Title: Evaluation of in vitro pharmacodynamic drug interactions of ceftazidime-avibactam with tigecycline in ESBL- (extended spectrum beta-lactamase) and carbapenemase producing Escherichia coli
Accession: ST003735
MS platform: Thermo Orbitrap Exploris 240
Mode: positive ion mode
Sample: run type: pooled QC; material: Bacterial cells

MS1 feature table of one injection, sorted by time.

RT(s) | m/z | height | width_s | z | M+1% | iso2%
706 | 373.1718 | 8.8e5 | 6 | - | - | -
707 | 150.0583 | 3.2e6 | 5 | - | - | -
707 | 70.0286 | 1.0e6 | 4 | - | - | -
707 | 427.1823 | 7.8e5 | 8 | 1 | 17 | -
707 | 156.0716 | 6.9e5 | 7 | - | - | -
708 | 116.0342 | 7.7e6 | 6 | 1 | 4 | -
708 | 74.0236 | 4.6e6 | 6 | 1 | 3 | -
708 | 156.0793 | 2.8e6 | 6 | - | - | -
708 | 416.1596 | 2.5e6 | 7 | 1 | 17 | 8
708 | 138.0581 | 8.0e5 | 6 | - | - | -
708 | 306.1593 | 4.9e6 | 9 | 1 | 13 | 5
708 | 235.0924 | 2.5e6 | 7 | 1 | 9 | -
709 | 156.0721 | 1.1e6 | 9 | - | - | -
710 | 166.0862 | 6.8e6 | 9 | - | - | -
710 | 460.2512 | 7.8e5 | 7 | - | - | -
711 | 156.0732 | 2.0e6 | 8 | - | - | -
711 | 95.0603 | 6.4e5 | 7 | - | - | -
712 | 118.0862 | 4.7e6 | 8 | - | - | -
712 | 526.2980 | 7.1e5 | 9 | 1 | 34 | -
712 | 448.1826 | 6.0e5 | 13 | - | - | -
713 | 375.2348 | 9.8e5 | 13 | 1 | 16 | -
714 | 294.1672 | 4.4e6 | 12 | 1 | 13 | 4
714 | 280.1490 | 6.7e5 | 6 | - | - | -
715 | 163.0712 | 1.6e6 | 6 | - | - | -
715 | 187.0713 | 8.4e5 | 6 | - | - | -
716 | 205.0818 | 4.6e6 | 6 | 1 | 8 | -
716 | 157.0737 | 2.6e6 | 10 | 1 | 7 | -
716 | 275.1844 | 2.3e6 | 7 | 1 | 12 | -
716 | 411.7186 | 1.6e6 | 18 | 2 | 29 | -
716 | 70.0638 | 9.3e5 | 8 | - | - | -
716 | 254.1268 | 7.6e5 | 9 | - | - | -
716 | 178.0586 | 6.2e5 | 10 | - | - | -
717 | 235.1189 | 4.2e6 | 9 | 1 | 11 | 5
717 | 175.1440 | 2.7e6 | 7 | 1 | 12 | -
717 | 156.0807 | 1.9e6 | 14 | 1 | 15 | 57
717 | 274.1794 | 7.5e5 | 6 | - | - | -
717 | 821.4255 | 7.4e5 | 13 | 1 | 49 | -
717 | 115.0880 | 6.2e5 | 12 | - | - | -
718 | 156.0817 | 1.5e6 | 7 | - | - | -
719 | 411.2167 | 4.3e6 | 19 | - | - | -
719 | 498.3033 | 9.3e5 | 6 | 1 | 21 | -
719 | 84.0805 | 8.6e5 | 15 | - | - | -
720 | 331.2338 | 1.0e6 | 6 | 1 | 20 | -
720 | 414.2710 | 9.1e5 | 9 | - | - | -
721 | 189.1597 | 6.8e6 | 6 | 1 | 10 | -
721 | 469.2765 | 1.0e6 | 7 | 1 | 20 | -
721 | 375.2237 | 7.0e6 | 11 | 1 | 16 | -
721 | 491.3549 | 5.1e6 | 6 | 1 | 19 | -
721 | 247.1786 | 3.4e6 | 6 | 1 | 10 | -
721 | 129.1021 | 1.8e6 | 7 | 1 | 8 | -
721 | 643.3402 | 1.6e6 | 8 | 1 | 31 | -
721 | 84.0807 | 1.1e6 | 7 | - | - | -
721 | 84.0791 | 9.7e5 | 6 | - | - | -
721 | 491.1981 | 7.8e5 | 6 | - | - | -
721 | 61.5457 | 7.0e5 | 6 | - | - | -
721 | 511.3348 | 5.8e5 | 5 | - | - | -
722 | 362.1557 | 5.1e6 | 6 | 1 | 17 | -
722 | 150.0582 | 3.7e6 | 4 | - | - | -
722 | 228.1706 | 6.2e5 | 10 | - | - | -
723 | 86.0963 | 5.6e6 | 7 | - | - | -
723 | 246.1744 | 2.0e6 | 4 | - | - | -
724 | 423.2238 | 1.1e6 | 7 | 1 | 25 | -
725 | 341.2182 | 1.7e6 | 16 | 1 | 15 | -
725 | 479.2247 | 8.1e5 | 15 | 1 | 26 | -
726 | 299.1001 | 6.8e6 | 9 | 1 | 9 | -
726 | 259.0924 | 2.2e6 | 8 | 1 | 13 | -
726 | 187.0713 | 7.6e5 | 7 | - | - | -
727 | 182.0923 | 1.2e6 | 7 | 1 | 9 | -
727 | 180.0767 | 7.2e5 | 6 | - | - | -
728 | 226.0822 | 5.8e6 | 7 | 1 | 11 | -
728 | 150.0582 | 3.8e6 | 7 | - | - | -
728 | 446.2609 | 1.2e6 | 18 | 1 | 26 | -
730 | 472.2765 | 7.1e6 | 12 | 1 | 24 | 4
730 | 303.2026 | 4.8e6 | 8 | 1 | 15 | -
730 | 136.5894 | 1.0e6 | 5 | - | - | -
730 | 314.1822 | 5.9e5 | 10 | 2 | 32 | -
731 | 347.2288 | 7.6e6 | 9 | 1 | 15 | -
731 | 118.0862 | 5.7e6 | 19 | - | - | -
731 | 586.3190 | 6.0e5 | 7 | - | - | -
731 | 267.1089 | 6.0e5 | 7 | - | - | -
732 | 166.0862 | 6.6e6 | 8 | - | - | -
732 | 86.0963 | 5.7e6 | 6 | - | - | -
732 | 70.0650 | 4.4e6 | 32 | - | - | -
732 | 106.0498 | 1.1e6 | 68 | - | - | -
732 | 558.2515 | 7.8e5 | 6 | 1 | 36 | -
733 | 150.0583 | 4.5e6 | 7 | - | - | -
733 | 317.2182 | 3.5e6 | 8 | 1 | 15 | -
733 | 104.0705 | 2.6e6 | 34 | - | - | -
733 | 328.1854 | 8.9e5 | 7 | 2 | 29 | -
733 | 449.1878 | 7.7e5 | 7 | 1 | 32 | -
733 | 497.2591 | 6.5e5 | 9 | 2 | 66 | -
733 | 90.0549 | 3.9e6 | 9 | - | - | -
733 | 436.2082 | 2.4e6 | 10 | 2 | 35 | -
733 | 373.1717 | 1.3e6 | 6 | 1 | 22 | -
733 | 333.1921 | 6.5e5 | 6 | 1 | 22 | -
734 | 86.0963 | 5.7e6 | 4 | - | - | -
736 | 72.0807 | 4.2e6 | 51 | - | - | -
736 | 274.2474 | 8.0e5 | 6 | - | - | -
737 | 217.0819 | 1.8e6 | 7 | - | - | -
737 | 72.0795 | 1.0e6 | 8 | - | - | -
737 | 234.1086 | 7.1e5 | 5 | - | - | -
737 | 257.0747 | 6.9e5 | 7 | - | - | -
738 | 275.1845 | 6.2e6 | 8 | 1 | 9 | -
738 | 86.0964 | 4.7e6 | 4 | - | - | -
738 | 547.3672 | 4.0e6 | 7 | 1 | 25 | 3
738 | 400.2303 | 3.3e6 | 9 | 1 | 16 | -
738 | 68.5473 | 8.6e5 | 8 | - | - | -
738 | 296.1689 | 7.5e5 | 8 | - | - | -
738 | 175.1190 | 6.7e5 | 9 | - | - | -
740 | 118.0862 | 5.9e6 | 7 | - | - | -
740 | 90.0549 | 3.9e6 | 4 | - | - | -
740 | 695.3407 | 2.2e6 | 11 | 2 | 59 | -
741 | 322.1872 | 5.8e6 | 7 | 1 | 17 | -
741 | 193.0818 | 1.7e6 | 6 | - | - | -
742 | 407.2288 | 4.1e6 | 6 | 1 | 24 | -
742 | 561.7800 | 7.4e5 | 11 | - | - | -
742 | 170.0923 | 6.1e5 | 7 | - | - | -
743 | 156.0767 | 6.7e6 | 9 | - | - | -
743 | 365.1852 | 1.1e6 | 6 | 1 | 16 | -
743 | 421.1863 | 1.1e6 | 7 | 1 | 14 | -
743 | 442.2407 | 7.2e5 | 5 | - | - | -
744 | 767.4035 | 9.1e5 | 8 | 1 | 35 | -
744 | 343.2087 | 6.7e5 | 6 | 1 | 15 | -
745 | 86.0963 | 5.3e6 | 6 | - | - | -
745 | 460.3128 | 3.9e6 | 7 | 1 | 23 | -
745 | 90.0549 | 3.8e6 | 7 | - | - | -
745 | 267.1339 | 3.3e6 | 6 | 1 | 15 | -
745 | 74.0599 | 1.1e6 | 15 | - | - | -
745 | 525.7697 | 6.3e5 | 14 | 2 | 55 | -
745 | 388.2303 | 6.1e5 | 7 | - | - | -
746 | 429.2455 | 7.1e5 | 11 | 1 | 20 | -
746 | 252.1341 | 5.8e5 | 5 | - | - | -
747 | 136.5894 | 3.4e6 | 4 | - | - | -
747 | 362.1557 | 3.2e6 | 6 | 1 | 16 | -
747 | 241.0820 | 1.4e6 | 6 | 1 | 12 | -
747 | 542.2565 | 1.3e6 | 6 | - | - | -
747 | 299.0848 | 1.1e6 | 6 | - | - | -
747 | 226.1550 | 9.0e5 | 8 | - | - | -
747 | 553.1985 | 7.3e5 | 5 | 1 | 21 | -
747 | 133.5841 | 7.0e5 | 12 | - | - | -
747 | 118.0862 | 4.8e6 | 5 | - | - | -
747 | 497.2591 | 1.4e6 | 9 | 2 | 66 | -
747 | 161.1284 | 9.7e5 | 7 | - | - | -
747 | 267.1582 | 8.6e5 | 9 | - | - | -
747 | 556.3199 | 6.7e5 | 7 | 1 | 36 | -
747 | 339.1791 | 6.0e5 | 7 | - | - | -
748 | 278.6636 | 2.0e6 | 7 | 2 | 29 | -
748 | 227.1139 | 1.8e6 | 9 | 1 | 11 | -
748 | 176.0553 | 1.6e6 | 8 | 1 | 8 | -
749 | 166.0862 | 6.7e6 | 13 | - | - | -
749 | 246.1724 | 1.1e6 | 6 | - | - | -
749 | 88.0392 | 7.5e5 | 8 | - | - | -
750 | 257.1245 | 7.4e6 | 8 | 1 | 11 | -
750 | 294.1811 | 4.3e6 | 6 | 1 | 15 | -
750 | 273.1688 | 1.5e6 | 6 | - | - | -
750 | 137.0911 | 1.1e6 | 7 | - | - | -
751 | 175.1189 | 2.8e6 | 7 | 1 | 6 | -
751 | 378.1507 | 2.5e6 | 6 | 1 | 12 | -
751 | 420.2222 | 6.3e5 | 10 | 2 | 41 | -
752 | 191.0663 | 1.8e6 | 6 | - | - | -
752 | 382.1721 | 6.1e5 | 16 | - | - | -
753 | 228.1707 | 3.6e6 | 7 | 1 | 12 | -
754 | 372.2242 | 4.4e6 | 8 | 1 | 18 | -
754 | 247.1787 | 2.8e6 | 7 | 1 | 7 | -
754 | 403.2299 | 1.2e6 | 6 | 1 | 18 | -
754 | 72.0795 | 1.0e6 | 7 | - | - | -
754 | 129.1022 | 8.0e5 | 11 | - | - | -
754 | 491.3552 | 6.4e5 | 5 | - | - | -
755 | 217.0819 | 4.7e6 | 6 | 1 | 10 | -
755 | 235.0925 | 2.9e6 | 6 | - | - | -
755 | 562.2779 | 1.2e6 | 11 | 2 | 70 | -
755 | 348.1401 | 9.0e5 | 7 | 1 | 15 | -
756 | 361.2082 | 7.4e6 | 7 | 1 | 16 | -
756 | 213.1347 | 7.0e6 | 5 | - | - | -
756 | 517.7725 | 1.9e6 | 7 | 2 | 60 | -
756 | 404.2028 | 1.6e6 | 6 | 1 | 18 | -
756 | 303.2026 | 1.1e6 | 7 | - | - | -
756 | 360.1401 | 6.4e5 | 6 | - | - | -
759 | 192.0867 | 1.4e6 | 8 | 1 | 9 | -
759 | 373.1718 | 5.8e5 | 6 | - | - | -
760 | 415.2117 | 6.4e5 | 8 | 2 | 40 | -
760 | 166.0862 | 6.2e6 | 5 | - | - | -
760 | 90.0549 | 3.9e6 | 11 | - | - | -
760 | 532.2674 | 8.4e5 | 10 | 2 | 59 | -
760 | 727.8886 | 7.2e5 | 14 | 2 | 76 | -
760 | 386.2399 | 7.2e5 | 8 | - | - | -
761 | 425.2619 | 2.9e6 | 11 | 1 | 18 | -
761 | 395.2037 | 1.5e6 | 7 | 1 | 15 | -
761 | 157.1084 | 9.4e5 | 6 | - | - | -
761 | 483.2435 | 7.6e5 | 18 | 2 | 45 | -
761 | 314.1711 | 5.7e5 | 9 | 1 | 18 | -
762 | 402.1871 | 3.8e6 | 9 | 1 | 20 | 3
762 | 188.1757 | 2.9e6 | 7 | 1 | 11 | -
762 | 334.1798 | 1.4e6 | 10 | 2 | 32 | -
762 | 116.0721 | 7.1e5 | 6 | - | - | -
762 | 245.1133 | 6.6e5 | 9 | - | - | -
762 | 456.7247 | 6.6e5 | 9 | 2 | 49 | -
763 | 375.2238 | 6.2e6 | 10 | 1 | 19 | 2
763 | 519.2597 | 7.8e5 | 11 | 2 | 54 | -
763 | 247.1399 | 6.3e5 | 6 | - | - | -
764 | 411.2239 | 4.9e6 | 8 | 1 | 21 | 3
764 | 130.0498 | 6.9e5 | 49 | - | - | -
764 | 347.2288 | 6.4e5 | 9 | 1 | 17 | -
765 | 386.1323 | 1.0e6 | 8 | 1 | 21 | -
765 | 329.1931 | 6.0e5 | 8 | 1 | 20 | -
766 | 70.0638 | 1.3e6 | 6 | - | - | -
766 | 506.2455 | 1.2e6 | 5 | 1 | 22 | -
766 | 84.0807 | 7.1e5 | 4 | - | - | -
767 | 226.1551 | 5.1e6 | 6 | 1 | 10 | -
767 | 245.1630 | 2.4e6 | 6 | 1 | 9 | 8
767 | 122.5863 | 1.3e6 | 7 | - | - | -
767 | 303.1122 | 6.6e5 | 9 | - | - | -
768 | 333.2131 | 5.1e6 | 8 | 1 | 16 | -
768 | 407.1959 | 2.1e6 | 8 | 1 | 17 | -
768 | 235.0926 | 1.8e6 | 8 | 1 | 9 | -
768 | 415.2188 | 7.4e5 | 7 | 1 | 17 | -
769 | 421.1864 | 2.0e6 | 6 | 1 | 17 | -
769 | 262.1396 | 8.5e5 | 6 | 1 | 17 | -
769 | 84.0807 | 6.0e5 | 8 | - | - | -
770 | 367.1975 | 1.5e6 | 6 | 1 | 20 | -
770 | 267.1088 | 1.2e6 | 8 | 1 | 13 | -
770 | 212.0666 | 9.7e5 | 7 | - | - | -
770 | 532.2835 | 7.8e5 | 7 | 1 | 25 | -
771 | 166.0862 | 6.0e6 | 8 | - | - | -
771 | 86.0963 | 5.5e6 | 9 | - | - | -
771 | 74.0599 | 1.1e6 | 30 | - | - | -
771 | 393.1803 | 6.1e5 | 6 | - | - | -
771 | 590.7883 | 6.0e5 | 14 | 2 | 73 | -
773 | 120.0654 | 3.1e6 | 61 | - | - | -
773 | 245.0768 | 1.6e6 | 6 | 1 | 9 | -
775 | 386.2147 | 1.7e6 | 6 | 1 | 15 | -
775 | 374.2147 | 1.2e6 | 5 | - | - | -
775 | 416.7481 | 7.2e5 | 7 | 2 | 31 | -
776 | 310.1873 | 3.9e6 | 4 | 1 | 13 | -
776 | 311.1237 | 1.2e6 | 6 | 1 | 17 | -
776 | 227.1139 | 1.1e6 | 7 | - | - | -
776 | 221.0768 | 8.1e5 | 7 | - | - | -
776 | 278.1532 | 7.2e5 | 5 | - | - | -
777 | 118.0862 | 5.0e6 | 17 | - | - | -
777 | 285.2032 | 1.5e6 | 5 | - | - | -
778 | 364.1349 | 6.9e5 | 6 | - | - | -
779 | 117.0739 | 1.7e6 | 106 | - | - | -
779 | 175.0883 | 1.2e6 | 8 | - | - | -
780 | 523.3420 | 4.7e6 | 6 | 1 | 22 | -
780 | 70.0650 | 4.6e6 | 43 | - | - | -
780 | 399.2383 | 2.1e6 | 8 | 1 | 17 | 7
780 | 130.0974 | 1.8e6 | 8 | - | - | -
780 | 197.1008 | 9.2e5 | 9 | - | - | -
780 | 228.4165 | 5.9e5 | 8 | - | - | -
781 | 157.1084 | 1.9e6 | 8 | 1 | 8 | -
781 | 697.4531 | 1.5e6 | 6 | 1 | 32 | -
781 | 355.2507 | 1.1e6 | 5 | - | - | -
781 | 60.0555 | 1.1e6 | 4 | - | - | -
781 | 180.1355 | 8.6e5 | 8 | - | - | -
781 | 512.2937 | 7.4e5 | 6 | 1 | 17 | -
781 | 112.0869 | 6.6e5 | 10 | - | - | -
783 | 171.1492 | 1.2e6 | 6 | - | - | -
784 | 132.0654 | 1.8e6 | 73 | - | - | -
786 | 285.0845 | 1.6e6 | 9 | - | - | -
787 | 131.1290 | 2.4e6 | 5 | - | - | -
787 | 401.2144 | 9.6e5 | 6 | 1 | 23 | -
787 | 416.2252 | 7.1e5 | 11 | 1 | 19 | -
787 | 416.1663 | 6.9e5 | 7 | 1 | 18 | -
787 | 201.1108 | 6.7e5 | 6 | 2 | 18 | -
788 | 104.0705 | 2.4e6 | 263 | 1 | 5 | -
788 | 245.1688 | 6.0e5 | 16 | - | - | -
789 | 118.0862 | 4.9e6 | 43 | - | - | -
789 | 150.0582 | 3.7e6 | 57 | - | - | -
789 | 176.1223 | 2.9e6 | 3 | - | - | -
789 | 147.1127 | 1.2e6 | 8 | - | - | -
789 | 479.7240 | 6.9e5 | 10 | 2 | 53 | -
789 | 372.2240 | 6.0e5 | 9 | - | - | -
790 | 311.1734 | 7.8e5 | 6 | - | - | -
791 | 166.0862 | 6.3e6 | 16 | - | - | -
791 | 86.0963 | 5.2e6 | 6 | - | - | -
791 | 72.0807 | 3.7e6 | 13 | - | - | -
791 | 303.1121 | 2.1e6 | 6 | 1 | 11 | 6
791 | 569.7595 | 6.1e5 | 7 | 2 | 50 | -
792 | 176.1222 | 1.8e6 | 9 | - | - | -
792 | 74.0599 | 1.1e6 | 28 | - | - | -
792 | 256.6450 | 8.1e5 | 7 | - | - | -
793 | 131.1290 | 5.6e6 | 6 | 1 | 7 | -
793 | 512.2826 | 1.2e6 | 8 | 1 | 18 | -
793 | 131.0894 | 1.2e6 | 3 | - | - | -
793 | 569.7776 | 7.8e5 | 12 | - | - | -
794 | 244.1655 | 5.1e6 | 19 | - | - | -
794 | 147.1077 | 1.6e6 | 10 | - | - | -
794 | 157.1083 | 1.6e6 | 6 | - | - | -
794 | 258.1944 | 6.7e5 | 4 | - | - | -
795 | 346.2083 | 2.6e6 | 7 | 1 | 16 | -
795 | 272.1716 | 1.9e6 | 14 | 1 | 16 | -
795 | 147.1051 | 8.4e5 | 5 | - | - | -
796 | 148.1097 | 4.6e6 | 8 | 1 | 9 | -
796 | 213.0982 | 1.6e6 | 8 | - | - | -
796 | 358.2083 | 1.5e6 | 12 | 1 | 21 | -
796 | 101.1072 | 1.2e6 | 7 | - | - | -
796 | 317.1930 | 7.5e5 | 8 | - | - | -
796 | 477.2705 | 7.0e5 | 5 | - | - | -
796 | 286.1508 | 6.6e5 | 6 | - | - | -
796 | 284.1716 | 5.9e5 | 9 | - | - | -
796 | 153.1328 | 6.8e6 | 9 | - | - | -
796 | 225.1267 | 5.3e6 | 11 | 1 | 10 | -
796 | 136.1063 | 1.8e6 | 8 | - | - | -
796 | 275.2075 | 6.3e5 | 9 | - | - | -
797 | 173.1284 | 1.4e6 | 12 | - | - | -
797 | 269.1495 | 7.7e5 | 7 | - | - | -
798 | 147.1088 | 4.0e6 | 7 | - | - | -
798 | 147.1176 | 1.8e6 | 6 | 1 | 10 | 47
798 | 228.4162 | 7.1e5 | 10 | - | - | -
798 | 655.3403 | 6.5e5 | 10 | - | - | -
799 | 147.1168 | 4.6e6 | 8 | - | - | -
799 | 439.2185 | 4.2e6 | 7 | 1 | 25 | -
799 | 371.2322 | 1.3e6 | 11 | 1 | 18 | -
799 | 130.0894 | 1.3e6 | 9 | - | - | -
800 | 542.2927 | 1.4e6 | 10 | 1 | 31 | -
800 | 147.0890 | 1.1e6 | 7 | - | - | -
800 | 87.0934 | 6.7e5 | 6 | - | - | -
800 | 396.2366 | 6.7e5 | 11 | 2 | 56 | -
801 | 277.1393 | 2.8e6 | 6 | 1 | 19 | -
801 | 290.1457 | 2.6e6 | 6 | 1 | 13 | -
801 | 147.1374 | 9.6e5 | 6 | - | - | -
801 | 130.0900 | 8.0e5 | 6 | - | - | -
801 | 459.2672 | 7.5e5 | 8 | - | - | -
802 | 147.1092 | 3.0e6 | 8 | - | - | -
803 | 333.2130 | 5.5e6 | 7 | 1 | 16 | -
803 | 375.2237 | 4.6e6 | 7 | 1 | 15 | -
803 | 507.7793 | 1.3e6 | 11 | 2 | 36 | -
803 | 331.2086 | 1.2e6 | 8 | 1 | 15 | -
804 | 262.1396 | 6.4e6 | 6 | 1 | 13 | -
804 | 70.0650 | 3.9e6 | 6 | - | - | -
804 | 490.2505 | 3.8e6 | 6 | 1 | 19 | -
804 | 557.3037 | 2.5e6 | 8 | 1 | 28 | -
804 | 376.2189 | 6.2e5 | 10 | - | - | -
805 | 87.0997 | 5.3e6 | 5 | - | - | -
806 | 507.2776 | 2.7e6 | 10 | - | - | -
806 | 218.1498 | 2.2e6 | 7 | - | - | -
807 | 494.3083 | 8.2e5 | 19 | 1 | 27 | -
807 | 247.6579 | 8.1e5 | 6 | - | - | -
807 | 695.3279 | 8.0e5 | 14 | 2 | 97 | -
808 | 285.2032 | 3.4e6 | 8 | 1 | 12 | -
808 | 662.3118 | 6.8e5 | 22 | 2 | 76 | -
808 | 249.0453 | 1.7e6 | 6 | - | - | -
808 | 258.1447 | 1.0e6 | 6 | - | - | -
808 | 245.0382 | 1.0e6 | 6 | - | - | -
808 | 241.0311 | 8.4e5 | 6 | - | - | -
808 | 143.1053 | 6.1e5 | 8 | - | - | -
810 | 72.0807 | 3.3e6 | 7 | - | - | -
810 | 304.1614 | 2.0e6 | 6 | 1 | 11 | -
811 | 304.1745 | 6.5e5 | 6 | - | - | -
813 | 70.0650 | 3.8e6 | 13 | - | - | -
813 | 90.0549 | 3.7e6 | 19 | - | - | -
814 | 213.0982 | 5.7e6 | 6 | 1 | 9 | -
815 | 690.3123 | 1.1e6 | 11 | 2 | 60 | -
815 | 251.1916 | 7.6e5 | 9 | 2 | 27 | -
815 | 526.2433 | 6.6e5 | 10 | 2 | 61 | -
815 | 555.2773 | 6.0e5 | 7 | 1 | 33 | -
816 | 501.3757 | 1.1e6 | 10 | 1 | 32 | -
816 | 243.1088 | 9.8e5 | 10 | - | - | -
816 | 289.1870 | 8.6e5 | 8 | 1 | 12 | -
817 | 397.2558 | 2.7e6 | 9 | 1 | 19 | 2
817 | 290.1459 | 1.4e6 | 6 | - | - | -
817 | 427.7095 | 1.0e6 | 11 | 2 | 51 | -
818 | 133.0971 | 1.7e6 | 3 | - | - | -
818 | 277.1394 | 1.3e6 | 6 | 1 | 12 | -
819 | 360.1990 | 7.2e5 | 7 | 1 | 22 | -
819 | 409.7529 | 6.0e5 | 10 | 2 | 48 | -
820 | 166.0862 | 5.8e6 | 25 | - | - | -
820 | 354.1773 | 8.9e5 | 6 | 1 | 16 | -
820 | 247.1535 | 7.1e5 | 7 | - | - | -
820 | 115.0865 | 5.6e6 | 4 | 1 | 6 | -
820 | 72.0807 | 3.3e6 | 9 | - | - | -
820 | 276.1555 | 2.2e6 | 6 | 1 | 10 | -
820 | 132.0654 | 1.5e6 | 55 | - | - | -
822 | 70.0650 | 6.9e6 | 6 | 1 | 5 | -
822 | 117.0739 | 2.3e6 | 35 | 1 | 7 | -
823 | 490.2506 | 2.3e6 | 7 | 1 | 20 | -
824 | 129.1022 | 3.6e6 | 6 | - | - | -
825 | 262.1397 | 3.0e6 | 6 | 1 | 12 | -
825 | 301.2233 | 2.5e6 | 16 | 1 | 15 | -
826 | 129.1022 | 3.8e6 | 6 | - | - | -
826 | 240.1707 | 8.5e5 | 8 | - | - | -
826 | 258.1944 | 7.9e5 | 8 | 1 | 11 | -
827 | 166.0862 | 6.0e6 | 10 | - | - | -
827 | 588.4075 | 3.1e6 | 8 | 1 | 29 | 5
827 | 106.0498 | 8.8e5 | 12 | - | - | -
828 | 294.7075 | 2.5e6 | 8 | 2 | 32 | -
829 | 275.1714 | 7.1e6 | 7 | 1 | 14 | -
829 | 72.0807 | 3.1e6 | 4 | - | - | -
829 | 577.7751 | 7.1e5 | 16 | - | - | -
829 | 526.2980 | 6.9e5 | 8 | 1 | 21 | -
829 | 439.1953 | 6.0e5 | 7 | 2 | 45 | -
830 | 118.0862 | 4.8e6 | 37 | - | - | -
830 | 120.0654 | 2.8e6 | 14 | - | - | -
831 | 243.1087 | 1.7e6 | 7 | 1 | 11 | -
831 | 74.0599 | 1.0e6 | 9 | - | - | -
832 | 425.2618 | 4.1e6 | 9 | 1 | 20 | 3
832 | 425.2141 | 7.9e5 | 7 | 1 | 20 | -
832 | 512.2824 | 7.6e5 | 14 | - | - | -
832 | 374.2146 | 6.5e5 | 7 | - | - | -
833 | 213.1346 | 1.3e6 | 8 | 2 | 26 | -
